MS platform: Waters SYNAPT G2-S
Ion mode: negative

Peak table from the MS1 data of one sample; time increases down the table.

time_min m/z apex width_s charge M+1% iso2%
6.70 397.158 2.2e2 102 - - -
6.70 387.287 2.0e2 46 - - -
6.70 277.183 1.8e2 26 - - -
6.70 145.050 1.6e2 50 - - -
6.70 1032.578 1.5e2 38 - - -
6.70 249.032 1.2e2 17 - - -
6.75 331.120 2.1e2 75 - - -
6.75 367.287 1.8e2 14 - - -
6.75 669.457 1.5e2 47 - - -
6.75 378.157 1.3e2 41 - - -
6.75 468.216 1.3e2 17 - - -
6.82 441.300 2.1e2 443 - - -
6.82 224.055 2.0e2 44 - - -
6.82 171.066 2.0e2 110 - - -
6.82 441.201 1.7e2 26 - - -
6.82 474.285 1.6e2 43 - - -
6.88 473.288 2.6e2 23 - - -
6.88 439.379 2.3e2 116 - - -
6.88 145.930 2.2e2 264 - - -
6.88 278.140 1.5e2 20 - - -
6.88 267.087 1.5e2 32 - - -
6.88 209.082 1.5e2 41 - - -
6.88 377.085 1.3e2 43 - - -
6.93 385.196 2.2e2 35 - - -
6.93 351.184 2.0e2 168 - - -
6.93 1018.664 1.4e2 52 - - -
6.93 383.149 1.4e2 35 - - -
6.93 329.195 1.4e2 47 - - -
6.93 467.311 1.3e2 52 - - -
6.93 210.078 1.2e2 15 - - -
6.98 287.222 2.3e2 32 - - -
6.98 279.127 1.9e2 139 - - -
6.98 514.324 1.9e2 64 - - -
6.98 463.314 1.8e2 29 - - -
6.98 557.333 1.6e2 35 - - -
6.98 443.299 1.5e2 55 - - -
6.98 469.157 1.5e2 37 - - -
6.98 223.098 1.4e2 38 - - -
6.98 282.097 1.4e2 29 - - -
6.98 176.960 1.3e2 26 - - -
6.98 345.136 1.3e2 41 - - -
7.03 222.041 1.9e2 24 - - -
7.03 640.450 1.8e2 64 - - -
7.03 277.073 1.7e2 18 - - -
7.03 323.185 1.6e2 21 - - -
7.03 383.316 1.4e2 29 - - -
7.03 167.036 1.2e2 26 - - -
7.08 337.234 1.9e2 32 - - -
7.08 585.363 1.9e2 216 - - -
7.08 613.395 1.8e2 50 - - -
7.08 286.142 1.6e2 23 - - -
7.08 156.894 1.5e2 67 - - -
7.08 93.034 1.4e2 34 - - -
7.13 100.926 2.2e2 23 - - -
7.13 485.348 2.2e2 128 - - -
7.13 239.066 2.1e2 136 - - -
7.13 468.217 1.6e2 32 - - -
7.13 237.080 1.5e2 87 - - -
7.13 277.180 1.5e2 84 - - -
7.13 627.413 1.4e2 32 - - -
7.13 503.321 1.3e2 26 - - -
7.18 229.952 2.0e2 46 - - -
7.18 167.106 1.6e2 18 - - -
7.23 152.035 2.1e2 52 - - -
7.23 499.363 1.7e2 101 - - -
7.23 349.240 1.6e2 41 - - -
7.23 295.177 1.6e2 17 - - -
7.23 968.664 1.5e2 29 - - -
7.23 153.973 1.5e2 32 - - -
7.23 86.986 1.4e2 20 - - -
7.23 154.062 1.3e2 32 - - -
7.31 196.061 2.6e2 70 - - -
7.31 159.894 2.0e2 184 - - -
7.31 201.113 1.8e2 140 - - -
7.31 299.185 1.6e2 29 - - -
7.31 210.040 1.4e2 38 - - -
7.31 157.931 1.4e2 38 - - -
7.31 293.212 1.3e2 23 - - -
7.31 296.045 1.2e2 23 - - -
7.36 151.040 2.6e2 81 - - -
7.36 128.928 2.0e2 41 - - -
7.36 475.170 1.8e2 20 - - -
7.36 713.497 1.7e2 29 - - -
7.36 229.089 1.7e2 189 - - -
7.36 354.201 1.5e2 20 - - -
7.36 261.037 1.4e2 58 - - -
7.36 1032.583 1.3e2 26 - - -
7.36 599.377 1.3e2 26 - - -
7.36 378.916 1.3e2 29 - - -
7.41 315.179 2.5e2 18 - - -
7.41 571.347 2.0e2 38 - - -
7.46 225.149 2.7e2 47 - - -
7.46 453.394 2.3e2 154 - - -
7.46 411.346 2.0e2 32 - - -
7.46 180.912 1.1e2 26 - - -
7.46 207.043 1.0e2 26 - - -
7.51 473.310 2.1e2 99 - - -
7.51 156.895 2.1e2 61 - - -
7.51 263.165 1.9e2 26 - - -
7.51 354.219 1.7e2 47 - - -
7.51 544.314 1.5e2 18 - - -
7.56 327.262 1.9e2 113 - - -
7.56 223.099 1.8e2 38 - - -
7.56 285.133 1.5e2 35 - - -
7.56 379.214 1.3e2 29 - - -
7.61 381.191 2.2e2 64 - - -
7.61 382.177 2.1e2 64 - - -
7.61 267.196 2.0e2 212 - - -
7.61 397.332 1.9e2 79 - - -
7.61 185.081 1.9e2 67 - - -
7.61 171.103 1.9e2 105 - - -
7.61 238.072 1.8e2 37 - - -
7.61 588.476 1.8e2 26 - - -
7.61 963.658 1.7e2 38 - - -
7.61 295.175 1.6e2 26 - - -
7.61 401.122 1.6e2 29 - - -
7.61 152.035 1.5e2 52 - - -
7.61 725.510 1.4e2 38 - - -
7.66 598.505 2.3e2 116 - - -
7.66 218.981 2.3e2 32 - - -
7.66 193.088 1.9e2 90 - - -
7.66 327.123 1.9e2 29 - - -
7.66 224.056 1.6e2 44 - - -
7.66 189.056 1.5e2 32 - - -
7.66 173.030 1.4e2 49 - - -
7.66 161.892 1.4e2 34 - - -
7.71 214.051 2.0e2 168 - - -
7.71 212.910 1.8e2 23 - - -
7.71 398.231 1.7e2 84 - - -
7.71 505.353 1.3e2 34 - - -
7.79 431.186 2.4e2 127 - - -
7.79 267.232 1.5e2 87 - - -
7.84 136.983 2.5e2 113 - - -
7.84 310.149 1.9e2 49 - - -
7.84 251.164 1.8e2 32 - - -
7.84 639.482 1.8e2 78 - - -
7.84 378.157 1.6e2 41 - - -
7.84 395.171 1.4e2 61 - - -
7.89 323.189 2.2e2 283 - - -
7.89 159.893 1.9e2 23 - - -
7.89 167.107 1.9e2 81 - - -
7.89 281.140 1.8e2 26 - - -
7.89 327.217 1.6e2 93 - - -
7.89 144.982 1.5e2 20 - - -
7.89 350.125 1.4e2 64 - - -
7.89 301.165 1.3e2 38 - - -
7.89 309.206 1.3e2 44 - - -
7.89 738.480 1.1e2 18 - - -
7.94 383.143 1.9e2 26 - - -
7.94 237.111 1.8e2 15 - - -
7.94 128.928 1.6e2 44 - - -
7.94 138.103 1.6e2 26 - - -
7.94 143.988 1.5e2 104 - - -
7.94 237.077 1.4e2 49 - - -
7.94 571.349 1.4e2 26 - - -
7.94 397.367 1.3e2 23 - - -
7.99 313.176 2.3e2 43 - - -
7.99 599.380 2.2e2 108 - - -
7.99 627.132 2.0e2 15 - - -
7.99 485.347 1.8e2 29 - - -
7.99 169.087 1.6e2 52 - - -
7.99 243.196 1.2e2 46 - - -
7.99 469.155 1.1e2 29 - - -
8.04 839.483 2.8e2 195 - - -
8.04 716.470 2.4e2 23 - - -
8.04 118.966 2.0e2 44 - - -
8.04 208.987 1.9e2 197 - - -
8.04 669.459 1.7e2 44 - - -
8.09 331.122 2.6e2 18 - - -
8.09 323.166 2.1e2 119 - - -
8.09 323.220 1.9e2 32 - - -
8.09 471.331 1.8e2 58 - - -
8.09 211.133 1.7e2 26 - - -
8.09 440.186 1.4e2 64 - - -
8.09 209.094 1.2e2 40 - - -
8.14 257.043 2.3e2 32 - - -
8.14 197.991 2.2e2 478 - - -
8.14 327.126 2.0e2 58 - - -
8.14 283.155 1.7e2 82 - - -
8.14 341.141 1.7e2 136 - - -
8.14 124.040 1.7e2 17 - - -
8.14 588.476 1.5e2 29 - - -
8.14 179.000 1.3e2 23 - - -
8.14 527.316 1.2e2 24 - - -
8.19 1065.651 2.1e2 87 - - -
8.19 179.038 1.7e2 58 - - -
8.19 290.141 1.6e2 58 - - -
8.19 377.085 1.3e2 38 - - -
8.27 839.483 2.8e2 195 - - -
8.27 250.145 2.0e2 136 - - -
8.27 263.165 2.0e2 70 - - -
8.27 220.147 1.8e2 32 - - -
8.27 349.239 1.7e2 20 - - -
8.27 499.363 1.5e2 61 - - -
8.27 238.071 1.5e2 23 - - -
8.27 725.509 1.3e2 26 - - -
8.32 477.326 2.6e2 87 - - -
8.32 161.013 2.3e2 480 - - -
8.32 249.035 1.9e2 47 - - -
8.32 479.371 1.6e2 55 - - -
8.32 185.082 1.6e2 53 - - -
8.32 565.322 1.5e2 73 - - -
8.32 1018.658 1.4e2 46 - - -
8.37 160.892 2.4e2 315 - - -
8.37 93.034 2.4e2 41 - - -
8.37 1175.784 2.3e2 35 - - -
8.37 381.195 2.1e2 116 - - -
8.37 295.178 2.1e2 113 - - -
8.37 222.041 1.6e2 46 - - -
8.37 129.017 1.6e2 44 - - -
8.37 282.096 1.6e2 32 - - -
8.37 85.004 1.5e2 29 - - -
8.37 415.319 1.5e2 38 - - -
8.37 222.087 1.2e2 29 - - -
8.37 236.908 1.1e2 37 - - -
8.42 240.025 2.3e2 21 - - -
8.42 297.020 2.1e2 127 - - -
8.42 469.158 1.7e2 38 - - -
8.42 162.019 1.6e2 41 - - -
8.42 281.105 1.6e2 29 - - -
8.42 383.147 1.6e2 35 - - -
8.42 329.196 1.6e2 15 - - -
8.42 437.198 1.5e2 44 - - -
8.47 391.252 2.1e2 55 - - -
8.47 338.207 1.8e2 55 - - -
8.47 225.149 1.8e2 46 - - -
8.47 196.061 1.8e2 32 - - -
8.47 385.197 1.8e2 38 - - -
8.47 325.163 1.8e2 23 - - -
8.47 298.957 1.4e2 58 - - -
8.47 199.026 1.3e2 70 - - -
8.52 443.302 1.9e2 180 - - -
8.52 331.122 1.8e2 12 - - -
8.52 293.139 1.8e2 49 - - -
8.52 206.010 1.4e2 26 - - -
8.52 269.176 1.4e2 55 - - -
8.52 215.165 1.4e2 15 - - -
8.52 223.063 1.3e2 32 - - -
8.58 277.142 2.3e2 40 - - -
8.58 951.673 2.0e2 67 - - -
8.58 342.196 1.7e2 38 - - -
8.58 197.021 1.6e2 52 - - -
8.58 253.079 1.5e2 20 - - -
8.58 354.149 1.4e2 32 - - -
8.58 485.279 1.4e2 35 - - -
8.63 514.324 1.9e2 180 - - -
8.63 1176.783 1.9e2 50 - - -
8.63 261.038 1.8e2 78 - - -
8.63 260.108 1.7e2 23 - - -
8.63 263.132 1.7e2 55 - - -
8.63 327.218 1.7e2 32 - - -
8.63 239.093 1.6e2 32 - - -
8.63 285.170 1.5e2 20 - - -
8.63 181.000 1.5e2 23 - - -
8.63 355.211 1.4e2 29 - - -
8.68 156.894 2.5e2 286 - - -
8.68 353.162 2.1e2 169 - - -
8.68 181.052 1.9e2 61 - - -
8.68 327.254 1.7e2 23 - - -
8.68 176.960 1.6e2 49 - - -
8.68 160.975 1.5e2 52 - - -
8.68 305.175 1.5e2 20 - - -
8.75 653.499 2.3e2 222 - - -
8.75 144.923 2.1e2 125 - - -
8.75 395.316 2.1e2 84 - - -
8.75 290.061 2.0e2 29 - - -
8.75 967.680 1.9e2 37 - - -
8.75 153.972 1.7e2 35 - - -
8.75 295.155 1.5e2 44 - - -
8.75 469.281 1.5e2 46 - - -
8.75 627.129 1.4e2 23 - - -
8.75 399.275 1.2e2 17 - - -
8.81 171.065 2.1e2 107 - - -
8.81 159.893 2.0e2 148 - - -
8.81 171.983 2.0e2 235 - - -
8.81 113.926 1.7e2 58 - - -
8.81 310.147 1.6e2 23 - - -
8.81 211.133 1.5e2 61 - - -
8.81 287.185 1.2e2 52 - - -
8.86 181.010 2.6e2 184 - - -
8.86 256.236 2.3e2 160 - - -
8.86 249.032 1.7e2 32 - - -
8.86 267.124 1.7e2 23 - - -
8.86 299.149 1.6e2 50 - - -
8.86 269.135 1.5e2 24 - - -
8.86 214.018 1.5e2 84 - - -
8.86 212.910 1.4e2 23 - - -
8.86 229.143 1.3e2 35 - - -
8.91 365.235 2.0e2 206 - - -
8.91 171.102 1.6e2 84 - - -
8.96 306.075 2.7e2 44 - - -
8.96 353.141 2.6e2 324 - - -
8.96 313.201 2.1e2 277 - - -
8.96 178.977 2.0e2 203 - - -
8.96 354.216 2.0e2 32 - - -
8.96 274.981 2.0e2 119 - - -
8.96 124.040 2.0e2 151 - - -
8.96 102.957 1.8e2 58 - - -
8.96 349.240 1.6e2 23 - - -
8.96 227.165 1.4e2 15 - - -
9.01 425.362 2.4e2 95 - - -
9.01 387.286 2.1e2 127 - - -
9.01 492.355 1.8e2 52 - - -
9.01 943.650 1.6e2 29 - - -
9.01 344.138 1.6e2 26 - - -
9.01 440.186 1.6e2 44 - - -
9.01 383.316 1.5e2 47 - - -
9.01 295.188 1.3e2 29 - - -
9.06 385.192 2.6e2 244 - - -
9.06 245.084 2.1e2 75 - - -
9.06 378.155 1.9e2 64 - - -
9.06 237.079 1.6e2 17 - - -
9.06 182.010 1.5e2 23 - - -
9.06 181.016 1.3e2 12 - - -
9.11 441.252 2.3e2 157 - - -
9.11 451.214 1.8e2 127 - - -
9.11 239.065 1.8e2 26 - - -
9.11 349.240 1.6e2 23 - - -
9.11 384.934 1.3e2 23 - - -
9.11 164.895 1.2e2 32 - - -
9.16 304.913 2.6e2 617 - - -
9.16 327.124 2.2e2 32 - - -
9.16 329.234 2.1e2 38 - - -
9.16 337.167 2.0e2 197 - - -
9.16 223.099 1.6e2 139 - - -
9.16 143.988 1.6e2 58 - - -
9.16 505.354 1.4e2 61 - - -
9.16 275.167 1.4e2 44 - - -
9.24 431.186 2.2e2 78 - - -
9.24 367.214 2.1e2 180 - - -
9.24 371.246 2.0e2 32 - - -
9.24 469.285 1.9e2 46 - - -
9.24 145.051 1.7e2 23 - - -
9.24 223.027 1.6e2 35 - - -
9.24 471.333 1.5e2 64 - - -
9.24 271.190 1.5e2 44 - - -
9.24 322.216 1.2e2 17 - - -
9.29 118.966 2.7e2 81 - - -
9.29 331.121 2.1e2 32 - - -
9.29 491.363 2.0e2 38 - - -
9.29 497.332 2.0e2 107 - - -
9.29 485.346 1.9e2 64 - - -
9.29 193.099 1.8e2 32 - - -
9.29 351.185 1.6e2 21 - - -
9.29 283.154 1.5e2 23 - - -
9.29 144.923 1.4e2 14 - - -
9.29 210.077 1.4e2 29 - - -
9.34 473.303 2.5e2 180 - - -
9.34 279.124 1.7e2 55 - - -
9.34 378.917 1.5e2 76 - - -
9.34 529.308 1.4e2 43 - - -
9.39 806.411 2.5e2 134 - - -
9.39 201.113 1.8e2 32 - - -
9.39 395.173 1.8e2 58 - - -
9.39 299.149 1.6e2 50 - - -
9.39 527.314 1.2e2 26 - - -
9.39 211.060 1.1e2 26 - - -
9.44 962.657 2.3e2 26 - - -
9.44 100.926 2.0e2 23 - - -
9.44 185.081 2.0e2 70 - - -
9.44 282.251 1.8e2 99 - - -
9.49 503.320 1.8e2 73 - - -
9.49 189.057 1.7e2 29 - - -
9.49 152.035 1.5e2 49 - - -
9.49 557.335 1.5e2 23 - - -
9.49 571.348 1.5e2 113 - - -
9.49 306.076 1.4e2 29 - - -
9.49 185.010 1.3e2 58 - - -
9.54 510.311 1.7e2 21 - - -
9.54 411.384 1.6e2 61 - - -
9.59 1065.652 2.4e2 131 - - -
9.59 267.156 2.1e2 40 - - -
9.59 467.411 1.7e2 73 - - -
9.59 641.427 1.5e2 43 - - -
9.64 290.062 1.8e2 55 - - -
9.64 228.162 1.6e2 23 - - -
9.64 354.202 1.3e2 26 - - -
9.72 336.229 2.2e2 399 - - -
9.72 395.252 2.2e2 32 - - -
9.72 295.157 1.8e2 20 - - -
9.72 169.087 1.8e2 32 - - -
9.72 529.425 1.7e2 46 - - -
9.72 140.009 1.6e2 29 - - -
9.72 474.285 1.4e2 43 - - -
9.72 280.966 1.3e2 32 - - -
9.72 264.934 1.2e2 26 - - -
9.77 477.327 2.4e2 46 - - -
9.77 582.528 2.0e2 87 - - -
9.77 561.488 1.9e2 41 - - -
9.77 469.279 1.8e2 20 - - -
9.77 1031.575 1.8e2 44 - - -
9.77 817.510 1.5e2 87 - - -
9.77 351.253 1.4e2 23 - - -
9.77 243.179 1.4e2 40 - - -
9.77 468.219 1.2e2 26 - - -
9.77 415.316 1.2e2 32 - - -
9.82 457.316 2.4e2 245 - - -
9.82 350.125 1.9e2 41 - - -
9.82 517.390 1.6e2 93 - - -
9.82 413.236 1.6e2 26 - - -
